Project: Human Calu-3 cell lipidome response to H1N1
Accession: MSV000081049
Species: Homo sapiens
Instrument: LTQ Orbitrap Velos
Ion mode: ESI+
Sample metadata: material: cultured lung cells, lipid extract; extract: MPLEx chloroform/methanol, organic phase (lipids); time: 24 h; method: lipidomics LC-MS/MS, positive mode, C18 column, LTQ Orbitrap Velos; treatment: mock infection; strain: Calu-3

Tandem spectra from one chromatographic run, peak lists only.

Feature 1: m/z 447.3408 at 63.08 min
pk 430.510 100
pk 417.975 93
pk 404.423 73
pk 326.193 57
pk 184.185 55
pk 444.222 54
pk 161.077 44
pk 132.064 42
pk 247.736 36
pk 408.173 36
pk 121.891 36
pk 293.361 28
pk 105.950 25
pk 385.423 24

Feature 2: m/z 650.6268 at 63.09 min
pk 265.268 100
pk 264.265 77
pk 266.271 31
pk 253.269 26
pk 283.279 22
pk 632.617 22
pk 252.265 21
pk 282.275 18
pk 650.633 11
pk 254.272 8
pk 284.282 8
pk 184.071 6
pk 121.099 6
pk 95.084 5

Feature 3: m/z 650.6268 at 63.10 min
pk 632.670 100
pk 620.656 16
pk 385.395 4
pk 266.206 3
pk 630.700 2
pk 428.454 2
pk 264.145 2
pk 282.251 2
pk 386.475 2
pk 427.687 2
pk 633.464 2
pk 284.296 1
pk 426.483 1
pk 619.774 1

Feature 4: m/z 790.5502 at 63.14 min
pk 322.337 100
pk 773.139 40
pk 184.136 35
pk 733.459 31
pk 666.742 31
pk 644.767 29
pk 734.368 28
pk 476.470 20
pk 667.722 15
pk 294.316 15
pk 534.371 13
pk 520.280 13
pk 533.537 11
pk 735.369 10

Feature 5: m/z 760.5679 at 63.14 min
pk 183.997 100
pk 393.284 36
pk 392.317 30
pk 394.306 17
pk 742.716 16
pk 365.247 14
pk 364.243 13
pk 368.296 10
pk 366.254 6
pk 619.732 6
pk 396.402 6
pk 367.281 6
pk 369.367 5
pk 741.775 4

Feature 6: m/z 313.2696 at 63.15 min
pk 313.270 100
pk 257.244 13
pk 95.084 13
pk 109.100 9
pk 123.115 5
pk 239.234 5
pk 97.100 4
pk 137.131 2
pk 103.074 2
pk 111.116 1
pk 221.224 1
pk 151.146 1
pk 117.090 1
pk 125.131 1

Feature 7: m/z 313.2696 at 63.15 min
pk 257.191 100
pk 239.180 79
pk 109.072 21
pk 123.069 15
pk 95.071 15
pk 137.085 12
pk 83.057 11
pk 221.207 11
pk 97.086 10
pk 81.066 10
pk 151.147 6
pk 165.123 5
pk 111.117 4
pk 85.084 4

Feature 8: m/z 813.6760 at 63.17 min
pk 183.978 100
pk 795.727 27
pk 754.615 13
pk 633.670 4
pk 632.680 4
pk 715.769 4
pk 726.618 3
pk 651.785 2
pk 185.091 2
pk 207.973 2
pk 628.629 2
pk 649.914 2
pk 606.618 2
pk 753.639 2

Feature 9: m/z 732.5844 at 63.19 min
pk 183.976 100
pk 420.317 58
pk 392.291 49
pk 364.254 47
pk 714.644 40
pk 676.225 24
pk 369.424 13
pk 313.331 9
pk 341.302 9
pk 591.664 6
pk 713.545 5
pk 677.430 4
pk 393.352 3
pk 365.307 3

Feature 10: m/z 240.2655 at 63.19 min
pk 111.130 100
pk 222.163 43
pk 184.161 36
pk 181.202 33
pk 149.107 9
pk 81.059 9
pk 180.018 8
pk 223.058 8
pk 125.157 7
pk 116.036 7
pk 108.132 7
pk 64.073 5
pk 209.905 5
pk 139.126 5

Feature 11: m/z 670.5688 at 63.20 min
pk 652.630 100
pk 653.517 10
pk 311.252 10
pk 385.368 8
pk 329.325 8
pk 313.291 7
pk 612.635 7
pk 610.600 6
pk 634.684 5
pk 283.304 5
pk 552.468 5
pk 330.229 5
pk 284.323 5
pk 414.130 5

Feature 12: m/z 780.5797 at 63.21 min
pk 164.006 100
pk 737.535 84
pk 120.965 65
pk 307.296 29
pk 639.560 28
pk 617.578 27
pk 469.263 21
pk 145.996 13
pk 279.265 13
pk 95.084 12
pk 121.100 11
pk 135.115 11
pk 497.293 10
pk 780.578 10

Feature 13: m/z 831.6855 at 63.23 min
pk 822.298 100
pk 788.646 74
pk 183.940 71
pk 579.444 67
pk 708.958 32
pk 802.223 30
pk 535.242 28
pk 232.948 27
pk 784.688 27
pk 772.801 21
pk 635.446 18
pk 297.706 17
pk 622.502 16
pk 763.968 15

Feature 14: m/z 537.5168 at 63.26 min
pk 95.084 100
pk 282.276 71
pk 109.100 67
pk 97.100 48
pk 297.275 40
pk 537.518 40
pk 123.115 39
pk 239.234 33
pk 257.244 18
pk 137.131 18
pk 111.115 17
pk 99.116 16
pk 299.302 12
pk 281.293 11

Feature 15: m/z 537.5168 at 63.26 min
pk 519.493 100
pk 520.464 21
pk 521.530 19
pk 125.032 19
pk 239.158 18
pk 145.028 18
pk 369.232 15
pk 271.235 13
pk 401.399 13
pk 423.459 12
pk 359.767 12
pk 509.407 11
pk 482.188 11
pk 397.157 10

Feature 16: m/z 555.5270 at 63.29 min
pk 201.887 100
pk 469.201 69
pk 252.207 59
pk 391.164 58
pk 333.936 46
pk 371.313 38
pk 549.979 33
pk 356.206 29
pk 530.153 27
pk 314.292 27
pk 497.258 26
pk 506.248 24
pk 331.969 23
pk 372.308 21

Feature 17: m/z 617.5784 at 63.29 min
pk 599.568 100
pk 307.242 82
pk 279.270 44
pk 335.345 13
pk 289.326 10
pk 293.302 9
pk 543.475 7
pk 341.299 7
pk 267.242 7
pk 263.261 6
pk 261.283 6
pk 149.048 5
pk 321.381 5
pk 361.394 5

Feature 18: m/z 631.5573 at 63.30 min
pk 315.264 100
pk 203.177 32
pk 631.552 29
pk 297.254 26
pk 217.192 25
pk 389.300 23
pk 264.265 17
pk 121.100 13
pk 133.100 10
pk 333.275 10
pk 95.085 10
pk 109.100 9
pk 135.115 8
pk 119.084 7

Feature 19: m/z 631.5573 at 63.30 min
pk 391.300 100
pk 613.608 71
pk 315.218 54
pk 389.284 46
pk 264.224 18
pk 297.221 18
pk 265.198 14
pk 539.574 10
pk 217.145 9
pk 203.119 9
pk 293.253 6
pk 341.267 6
pk 612.918 5
pk 557.641 5

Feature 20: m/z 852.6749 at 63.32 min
pk 184.073 100
pk 793.723 55
pk 711.666 13
pk 834.697 8
pk 185.054 7
pk 614.636 6
pk 586.550 6
pk 669.657 5
pk 645.745 5
pk 565.597 4
pk 512.049 4
pk 765.852 4
pk 794.397 4
pk 689.783 4

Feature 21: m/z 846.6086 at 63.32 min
pk 184.071 100
pk 787.550 12
pk 146.980 10
pk 663.559 7
pk 185.074 6
pk 186.075 5
pk 641.576 3
pk 124.998 2
pk 705.573 2
pk 661.604 2
pk 104.106 2
pk 164.006 1
pk 401.232 1
pk 387.286 1

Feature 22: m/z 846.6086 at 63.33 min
pk 787.665 100
pk 661.792 56
pk 828.680 23
pk 705.624 18
pk 184.060 16
pk 401.395 10
pk 803.561 10
pk 460.256 10
pk 580.740 7
pk 595.183 6
pk 723.632 6
pk 748.665 5
pk 788.579 5
pk 643.778 5

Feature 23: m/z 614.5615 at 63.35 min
pk 264.296 100
pk 558.506 20
pk 587.450 20
pk 300.079 11
pk 281.348 11
pk 316.284 11
pk 372.439 9
pk 462.251 7
pk 146.019 7
pk 329.694 7
pk 242.307 7
pk 298.247 6
pk 325.659 6
pk 602.576 6

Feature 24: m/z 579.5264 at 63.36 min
pk 579.527 100
pk 95.085 43
pk 109.100 30
pk 97.100 19
pk 123.115 17
pk 239.234 13
pk 111.116 9
pk 137.131 9
pk 267.265 8
pk 125.131 3
pk 151.146 3
pk 221.223 2
pk 165.162 2
pk 249.254 2

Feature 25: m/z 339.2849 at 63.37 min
pk 339.285 100
pk 95.084 14
pk 121.100 13
pk 135.115 12
pk 109.100 11
pk 97.100 11
pk 149.131 7
pk 265.249 6
pk 247.239 5
pk 111.116 5
pk 107.084 5
pk 123.115 4
pk 93.069 4
pk 163.146 3

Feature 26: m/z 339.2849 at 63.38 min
pk 265.183 100
pk 247.165 36
pk 121.117 19
pk 149.123 18
pk 135.083 15
pk 95.107 13
pk 125.156 11
pk 177.199 9
pk 321.288 7
pk 266.308 5
pk 167.203 5
pk 139.180 5
pk 123.082 5
pk 151.159 5

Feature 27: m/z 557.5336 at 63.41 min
pk 539.574 100
pk 154.871 33
pk 431.400 33
pk 403.310 25
pk 395.456 21
pk 499.337 20
pk 416.056 20
pk 514.202 17
pk 400.029 16
pk 225.839 15
pk 145.105 12
pk 379.094 11
pk 419.506 10
pk 494.929 10

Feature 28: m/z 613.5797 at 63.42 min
pk 297.289 100
pk 371.353 48
pk 299.262 32
pk 263.328 28
pk 315.242 25
pk 595.617 25
pk 225.204 23
pk 373.214 19
pk 229.180 17
pk 287.300 17
pk 331.300 15
pk 169.191 14
pk 140.928 13
pk 231.103 13

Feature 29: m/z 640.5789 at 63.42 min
pk 264.265 100
pk 283.259 89
pk 395.091 78
pk 292.296 53
pk 311.289 45
pk 640.579 40
pk 313.271 37
pk 97.100 35
pk 622.619 29
pk 301.972 20
pk 367.314 20
pk 585.222 20
pk 149.920 17
pk 467.278 17

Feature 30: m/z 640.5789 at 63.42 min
pk 367.316 100
pk 605.548 92
pk 313.216 80
pk 623.615 68
pk 622.630 24
pk 339.311 8
pk 264.262 8
pk 341.382 7
pk 292.302 5
pk 283.282 5
pk 604.693 4
pk 311.353 3
pk 314.038 2
pk 368.192 2

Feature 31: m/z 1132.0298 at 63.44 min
pk 685.686 100
pk 388.071 73
pk 929.552 69
pk 505.817 55
pk 1043.725 46
pk 1073.640 42
pk 853.987 32
pk 367.258 32
pk 438.231 29
pk 1072.063 27
pk 754.405 26
pk 498.407 23
pk 466.503 23
pk 389.136 20

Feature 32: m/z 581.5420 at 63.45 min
pk 95.085 100
pk 581.534 88
pk 109.100 72
pk 97.100 56
pk 123.115 42
pk 96.088 29
pk 110.103 26
pk 111.116 25
pk 239.234 20
pk 137.131 18
pk 313.270 14
pk 124.119 14
pk 98.103 12
pk 525.095 12

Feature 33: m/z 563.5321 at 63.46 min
pk 307.236 100
pk 289.225 62
pk 149.023 19
pk 135.042 17
pk 297.252 17
pk 191.115 11
pk 163.166 9
pk 123.111 8
pk 137.055 7
pk 177.140 7
pk 219.224 5
pk 121.124 5
pk 247.233 5
pk 207.189 5

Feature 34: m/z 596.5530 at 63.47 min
pk 540.641 100
pk 581.309 61
pk 574.447 52
pk 579.520 48
pk 583.237 42
pk 514.745 31
pk 578.333 30
pk 573.188 25
pk 577.039 23
pk 509.734 23
pk 327.812 23
pk 458.469 20
pk 539.103 18
pk 272.087 16

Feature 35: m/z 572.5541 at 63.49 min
pk 555.581 100
pk 568.068 36
pk 570.418 35
pk 569.467 35
pk 383.323 34
pk 487.419 27
pk 233.182 26
pk 173.194 26
pk 250.243 21
pk 386.783 20
pk 197.997 20
pk 364.715 20
pk 428.498 19
pk 132.911 17

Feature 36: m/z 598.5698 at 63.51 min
pk 501.714 100
pk 552.598 95
pk 543.515 85
pk 363.205 69
pk 319.344 61
pk 535.319 54
pk 359.359 50
pk 534.557 34
pk 143.020 33
pk 416.267 33
pk 192.164 30
pk 244.082 30
pk 581.746 30
pk 165.081 27

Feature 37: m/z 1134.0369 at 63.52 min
pk 1115.897 100
pk 522.671 40
pk 629.572 37
pk 551.626 28
pk 549.329 27
pk 388.147 27
pk 965.932 26
pk 389.070 22
pk 1089.812 21
pk 685.839 19
pk 591.506 18
pk 1037.985 18
pk 977.838 18
pk 690.768 17

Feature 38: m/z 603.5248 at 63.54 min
pk 265.181 100
pk 321.208 65
pk 252.315 34
pk 165.033 22
pk 339.367 20
pk 135.158 17
pk 319.345 16
pk 529.691 14
pk 320.260 14
pk 205.168 13
pk 547.610 12
pk 585.376 12
pk 531.052 12
pk 290.927 11

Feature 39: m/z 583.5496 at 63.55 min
pk 565.559 100
pk 564.605 35
pk 575.224 29
pk 332.233 23
pk 398.275 17
pk 329.698 16
pk 240.144 15
pk 327.281 14
pk 547.531 14
pk 279.194 12
pk 173.928 12
pk 258.316 11
pk 314.267 10
pk 481.373 10

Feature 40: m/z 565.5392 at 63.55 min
pk 97.100 100
pk 111.116 49
pk 98.103 33
pk 95.084 26
pk 565.541 20
pk 109.100 19
pk 112.119 19
pk 123.115 11
pk 125.131 10
pk 96.088 9
pk 110.103 8
pk 121.100 5
pk 124.119 4
pk 126.134 4

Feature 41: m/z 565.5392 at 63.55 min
pk 308.313 100
pk 309.324 82
pk 307.364 71
pk 290.332 58
pk 149.135 36
pk 291.284 29
pk 137.031 28
pk 163.193 27
pk 289.250 26
pk 234.249 23
pk 249.248 22
pk 205.181 22
pk 297.270 19
pk 547.627 17

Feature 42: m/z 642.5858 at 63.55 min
pk 264.266 100
pk 624.608 98
pk 607.548 77
pk 276.264 68
pk 603.526 58
pk 425.356 57
pk 598.262 46
pk 525.883 46
pk 453.384 43
pk 166.110 41
pk 316.210 40
pk 545.895 40
pk 252.064 40
pk 289.749 39

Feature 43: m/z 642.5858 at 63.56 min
pk 624.676 100
pk 607.692 48
pk 625.596 44
pk 453.553 19
pk 586.452 19
pk 315.346 13
pk 369.245 12
pk 314.304 12
pk 368.342 11
pk 265.271 11
pk 439.537 8
pk 397.392 8
pk 342.236 8
pk 340.245 7

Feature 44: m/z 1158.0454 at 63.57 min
pk 996.907 100
pk 1139.839 89
pk 1131.684 35
pk 1114.816 32
pk 1140.769 28
pk 1098.040 27
pk 995.825 27
pk 334.389 21
pk 713.270 19
pk 328.843 19
pk 1107.188 19
pk 743.799 18
pk 499.290 17
pk 1130.566 17

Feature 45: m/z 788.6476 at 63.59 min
pk 184.053 100
pk 732.284 37
pk 463.186 28
pk 733.370 12
pk 475.232 11
pk 460.421 8
pk 489.189 7
pk 459.316 7
pk 486.541 6
pk 549.424 6
pk 464.105 6
pk 522.457 5
pk 677.593 4
pk 461.414 4

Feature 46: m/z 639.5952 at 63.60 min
pk 387.379 100
pk 621.630 47
pk 312.353 31
pk 371.374 18
pk 411.051 18
pk 598.715 16
pk 307.293 15
pk 415.246 14
pk 397.414 14
pk 311.309 12
pk 327.341 11
pk 511.071 11
pk 532.512 10
pk 146.071 8

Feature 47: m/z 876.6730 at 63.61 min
pk 184.009 100
pk 858.654 77
pk 817.621 48
pk 714.725 12
pk 713.679 6
pk 843.514 6
pk 685.933 6
pk 589.476 5
pk 731.797 5
pk 487.520 5
pk 846.821 5
pk 595.537 5
pk 634.536 5
pk 666.750 5

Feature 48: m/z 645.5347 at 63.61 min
pk 645.533 100
pk 313.270 23
pk 339.284 21
pk 341.300 13
pk 264.265 10
pk 95.084 9
pk 97.100 9
pk 367.316 9
pk 109.100 7
pk 627.450 5
pk 278.281 5
pk 123.115 4
pk 111.115 4
pk 335.255 4

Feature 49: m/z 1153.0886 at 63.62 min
pk 547.215 100
pk 548.357 54
pk 946.624 44
pk 1134.161 43
pk 1135.066 35
pk 550.255 34
pk 1125.665 34
pk 1136.085 29
pk 529.332 27
pk 823.045 25
pk 744.704 25
pk 1096.636 22
pk 1112.778 19
pk 1080.563 19

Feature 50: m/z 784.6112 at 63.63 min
pk 393.331 100
pk 184.071 78
pk 395.346 68
pk 339.285 50
pk 421.361 23
pk 392.287 15
pk 311.254 10
pk 95.084 10
pk 390.273 9
pk 294.313 8
pk 292.297 7
pk 109.100 6
pk 446.334 6
pk 135.115 5

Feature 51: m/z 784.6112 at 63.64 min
pk 392.325 100
pk 390.314 67
pk 446.357 55
pk 766.649 45
pk 393.323 33
pk 395.376 23
pk 364.388 17
pk 725.715 10
pk 339.281 10
pk 421.461 9
pk 474.432 6
pk 418.332 6
pk 184.101 4
pk 294.354 3

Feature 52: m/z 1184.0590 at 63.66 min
pk 1165.984 100
pk 1050.903 33
pk 1110.608 32
pk 881.829 32
pk 498.397 31
pk 968.062 27
pk 1166.821 26
pk 837.877 26
pk 625.284 24
pk 892.862 22
pk 900.633 21
pk 1108.672 21
pk 1127.876 21
pk 1135.734 20

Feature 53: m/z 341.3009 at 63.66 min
pk 341.301 100
pk 95.084 96
pk 109.100 53
pk 97.100 42
pk 123.115 24
pk 285.275 20
pk 111.116 16
pk 121.100 14
pk 135.115 13
pk 324.982 12
pk 103.074 9
pk 93.069 9
pk 137.131 9
pk 96.088 9

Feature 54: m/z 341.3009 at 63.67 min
pk 285.259 100
pk 267.189 53
pk 123.119 17
pk 109.124 17
pk 95.106 16
pk 249.194 16
pk 137.147 10
pk 83.066 9
pk 99.020 5
pk 165.101 4
pk 153.191 4
pk 151.117 4
pk 266.185 4
pk 179.207 4

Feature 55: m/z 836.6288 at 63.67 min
pk 184.071 100
pk 777.578 98
pk 653.600 56
pk 146.980 36
pk 631.599 18
pk 362.272 16
pk 361.269 12
pk 363.275 9
pk 652.594 7
pk 207.995 7
pk 653.514 5
pk 164.007 5
pk 512.209 4
pk 653.456 3

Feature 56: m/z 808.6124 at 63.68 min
pk 361.269 100
pk 184.071 64
pk 448.349 42
pk 146.980 27
pk 350.374 25
pk 389.300 21
pk 164.006 19
pk 765.557 18
pk 203.177 17
pk 119.084 15
pk 95.084 13
pk 121.100 12
pk 625.504 12
pk 91.053 12

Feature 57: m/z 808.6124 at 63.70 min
pk 749.601 100
pk 628.736 68
pk 765.609 31
pk 646.767 21
pk 790.755 18
pk 448.393 16
pk 264.287 15
pk 630.655 15
pk 625.603 14
pk 329.394 8
pk 750.337 8
pk 265.161 6
pk 684.701 6
pk 250.278 6

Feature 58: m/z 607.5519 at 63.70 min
pk 607.550 100
pk 95.085 49
pk 109.100 34
pk 97.100 26
pk 96.088 20
pk 123.115 14
pk 121.100 14
pk 110.103 13
pk 135.115 12
pk 111.116 12
pk 98.103 10
pk 266.252 9
pk 136.119 8
pk 122.103 7

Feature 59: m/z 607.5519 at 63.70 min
pk 589.616 100
pk 339.248 39
pk 266.329 27
pk 265.244 26
pk 267.230 24
pk 551.366 19
pk 533.564 16
pk 268.255 13
pk 248.227 10
pk 343.394 9
pk 515.581 9
pk 294.269 9
pk 247.246 7
pk 322.320 7

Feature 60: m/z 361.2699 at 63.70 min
pk 361.270 100
pk 119.084 38
pk 129.053 34
pk 95.085 33
pk 93.069 31
pk 133.100 27
pk 269.223 27
pk 105.069 26
pk 203.177 26
pk 91.053 25
pk 121.100 25
pk 107.084 21
pk 131.084 17
pk 109.100 15

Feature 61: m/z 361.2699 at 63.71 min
pk 269.174 100
pk 203.126 43
pk 287.250 30
pk 171.098 12
pk 118.995 8
pk 199.154 8
pk 157.023 8
pk 201.130 8
pk 189.127 8
pk 185.155 8
pk 245.278 7
pk 271.278 7
pk 129.030 7
pk 187.220 6

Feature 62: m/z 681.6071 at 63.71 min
pk 663.575 100
pk 383.373 23
pk 664.677 22
pk 384.343 22
pk 537.707 20
pk 576.606 19
pk 438.409 15
pk 311.346 14
pk 395.465 14
pk 621.596 13
pk 645.556 12
pk 381.398 11
pk 520.455 11
pk 382.324 11

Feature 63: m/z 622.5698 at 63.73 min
pk 604.614 100
pk 560.554 12
pk 605.608 10
pk 184.043 8
pk 506.436 8
pk 316.238 5
pk 587.199 4
pk 579.530 4
pk 151.942 4
pk 370.152 3
pk 317.235 3
pk 562.814 3
pk 311.312 3
pk 531.614 3

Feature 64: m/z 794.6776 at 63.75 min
pk 264.265 100
pk 184.071 19
pk 252.265 12
pk 282.275 11
pk 616.631 4
pk 632.625 3
pk 368.384 2
pk 614.614 2
pk 146.980 2
pk 735.520 2
pk 602.615 1

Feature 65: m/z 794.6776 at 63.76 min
pk 614.638 100
pk 264.227 50
pk 632.660 30
pk 616.653 16
pk 602.655 4
pk 368.385 3
pk 615.394 3
pk 444.372 2

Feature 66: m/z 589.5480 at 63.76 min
pk 97.100 100
pk 111.116 48
pk 95.084 25
pk 109.100 18
pk 135.115 10
pk 121.100 10
pk 589.549 9
pk 125.131 9
pk 123.115 9
pk 149.131 6
pk 265.250 5
pk 137.131 5
pk 247.239 4
pk 107.084 4

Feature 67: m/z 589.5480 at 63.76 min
pk 307.282 100
pk 289.349 46
pk 323.346 17
pk 571.649 17
pk 135.065 13
pk 149.079 11
pk 137.111 8
pk 308.346 6
pk 163.131 6
pk 123.040 6
pk 177.089 6
pk 321.377 6
pk 233.205 5
pk 325.165 5

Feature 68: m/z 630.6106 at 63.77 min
pk 264.265 100
pk 282.276 19
pk 252.265 12
pk 612.600 2
pk 95.085 1

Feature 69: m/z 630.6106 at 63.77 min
pk 612.637 100
pk 264.291 69
pk 600.704 19
pk 282.255 7
pk 613.460 6
pk 293.327 6
pk 538.660 5
pk 265.262 4
pk 349.388 3
pk 366.403 3
pk 520.642 2
pk 557.769 2
pk 247.294 2
pk 252.311 2

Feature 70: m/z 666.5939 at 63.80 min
pk 311.290 100
pk 367.316 16
pk 339.285 15
pk 631.554 7
pk 95.085 3
pk 236.928 2
pk 513.195 2
pk 319.307 2
pk 242.172 2
pk 458.916 2
pk 441.368 2
pk 243.880 2
pk 277.894 2
pk 99.960 2

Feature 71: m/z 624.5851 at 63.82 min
pk 606.591 100
pk 340.276 24
pk 342.292 23
pk 339.269 23
pk 341.295 23
pk 267.329 9
pk 283.257 5
pk 266.170 4
pk 285.335 4
pk 286.325 4
pk 265.281 4
pk 607.485 3
pk 368.435 3
pk 615.829 2

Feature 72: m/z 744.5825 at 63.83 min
pk 183.991 100
pk 603.533 30
pk 684.525 16
pk 504.370 6
pk 726.721 5
pk 685.611 5
pk 406.361 3
pk 725.700 3
pk 480.435 2
pk 683.617 1
pk 392.410 1
pk 184.868 1
pk 604.464 1
pk 378.291 1

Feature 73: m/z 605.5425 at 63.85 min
pk 605.542 100
pk 264.265 18
pk 95.084 13
pk 265.253 11
pk 109.100 10
pk 97.100 8
pk 123.115 6
pk 135.115 6
pk 121.100 5
pk 111.116 5
pk 267.265 5
pk 282.275 4
pk 247.239 4
pk 149.131 3

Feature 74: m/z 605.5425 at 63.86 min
pk 265.221 100
pk 587.695 81
pk 264.211 44
pk 341.309 38
pk 267.294 37
pk 586.649 20
pk 531.589 18
pk 575.714 17
pk 321.261 15
pk 293.322 11
pk 282.274 8
pk 151.166 6
pk 137.168 6
pk 313.345 6

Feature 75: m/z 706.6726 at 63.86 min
pk 184.071 100
pk 124.999 3
pk 580.353 2
pk 185.075 2
pk 264.264 1
pk 454.219 1
pk 95.084 1

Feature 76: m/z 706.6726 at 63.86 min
pk 580.475 100
pk 184.059 54
pk 454.224 27
pk 646.675 23
pk 689.886 22
pk 651.643 21
pk 579.685 20
pk 581.522 17
pk 453.294 16
pk 688.560 13
pk 583.428 12
pk 367.285 11
pk 477.377 7
pk 394.348 7

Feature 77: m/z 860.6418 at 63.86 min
pk 387.285 100
pk 184.071 63
pk 474.364 23
pk 376.389 13
pk 95.084 8
pk 93.069 7
pk 133.100 6
pk 119.084 6
pk 121.100 6
pk 91.053 6
pk 185.075 6
pk 107.084 5
pk 131.084 5
pk 105.069 4

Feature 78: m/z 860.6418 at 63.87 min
pk 474.420 100
pk 387.406 44
pk 799.782 43
pk 801.629 41
pk 356.090 37
pk 842.928 35
pk 747.653 31
pk 603.546 30
pk 809.641 27
pk 841.873 27
pk 802.809 25
pk 817.792 24
pk 843.800 24
pk 793.451 23

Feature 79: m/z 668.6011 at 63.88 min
pk 312.294 100
pk 311.290 93
pk 313.297 48
pk 283.259 41
pk 650.633 28
pk 369.295 23
pk 507.434 13
pk 479.401 13
pk 493.420 12
pk 526.475 11
pk 451.372 9
pk 383.306 6
pk 465.380 5
pk 632.615 5

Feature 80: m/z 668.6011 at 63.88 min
pk 650.675 100
pk 311.253 84
pk 312.261 76
pk 313.370 33
pk 283.251 26
pk 526.542 8
pk 633.605 6
pk 651.723 6
pk 397.451 4
pk 384.293 3
pk 357.387 3
pk 479.435 3
pk 632.505 3
pk 493.525 3

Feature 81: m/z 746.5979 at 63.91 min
pk 184.034 100
pk 728.719 11
pk 384.231 7
pk 629.690 7
pk 727.829 6
pk 178.172 6
pk 213.201 6
pk 278.348 4
pk 530.676 3
pk 686.799 3
pk 716.637 3
pk 607.004 3
pk 572.585 3
pk 527.181 3

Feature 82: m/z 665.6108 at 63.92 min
pk 609.500 100
pk 648.611 58
pk 553.346 35
pk 423.487 24
pk 441.473 22
pk 608.875 18
pk 647.632 16
pk 415.466 16
pk 468.439 13
pk 606.289 12
pk 321.373 12
pk 401.365 8
pk 552.511 8
pk 567.615 8

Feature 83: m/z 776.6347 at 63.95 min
pk 184.026 100
pk 591.602 26
pk 184.992 26
pk 635.636 8
pk 185.996 7
pk 392.438 4
pk 652.668 3
pk 385.375 2
pk 758.573 1
pk 592.324 1
pk 390.368 1

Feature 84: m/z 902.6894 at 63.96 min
pk 184.037 100
pk 761.700 43
pk 843.741 19
pk 842.566 18
pk 592.546 10
pk 884.815 5
pk 719.684 5
pk 885.755 5
pk 884.048 4
pk 493.378 2
pk 816.156 2
pk 465.240 2
pk 718.426 2
pk 772.517 2

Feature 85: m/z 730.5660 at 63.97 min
pk 339.285 100
pk 367.316 30
pk 184.071 25
pk 392.288 16
pk 294.312 8
pk 364.257 5
pk 95.084 4
pk 121.100 4
pk 135.115 4
pk 109.100 4
pk 265.249 3
pk 97.100 3
pk 149.131 2
pk 266.281 2

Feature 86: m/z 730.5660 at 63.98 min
pk 711.808 100
pk 392.352 83
pk 670.322 75
pk 427.399 40
pk 712.698 36
pk 666.635 28
pk 633.561 26
pk 672.770 26
pk 339.249 22
pk 684.054 19
pk 616.378 18
pk 714.243 18
pk 337.713 17
pk 671.737 17

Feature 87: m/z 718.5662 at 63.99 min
pk 183.998 100
pk 700.790 14
pk 659.652 9
pk 660.689 7
pk 696.745 6
pk 642.842 6
pk 699.761 6
pk 643.510 5
pk 596.856 5
pk 379.345 5
pk 662.428 4
pk 452.281 4
pk 263.262 4
pk 361.309 4

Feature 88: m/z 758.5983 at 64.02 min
pk 392.285 100
pk 364.263 83
pk 420.339 67
pk 740.630 38
pk 395.354 37
pk 367.317 26
pk 184.031 14
pk 339.290 12
pk 446.371 5
pk 448.364 5
pk 390.389 4
pk 364.964 3
pk 617.724 2
pk 266.248 2

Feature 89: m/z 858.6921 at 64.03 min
pk 184.051 100
pk 839.837 39
pk 798.793 28
pk 543.406 28
pk 675.703 26
pk 607.321 25
pk 803.010 24
pk 186.187 20
pk 815.841 20
pk 534.126 20
pk 712.928 18
pk 255.009 18
pk 602.586 18
pk 483.289 17

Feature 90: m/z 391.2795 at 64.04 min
pk 294.311 100
pk 373.303 9
pk 279.195 7
pk 149.042 5
pk 195.142 5
pk 261.197 5
pk 167.027 2
pk 359.772 2
pk 291.262 2
pk 141.101 1
pk 363.414 1
pk 219.159 1

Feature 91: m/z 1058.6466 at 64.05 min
pk 1022.684 100
pk 1040.630 20
pk 426.069 20
pk 935.557 15
pk 999.737 14
pk 720.375 13
pk 650.413 13
pk 648.273 13
pk 1020.637 12
pk 948.747 11
pk 607.252 10
pk 390.069 10
pk 806.374 10
pk 782.696 9
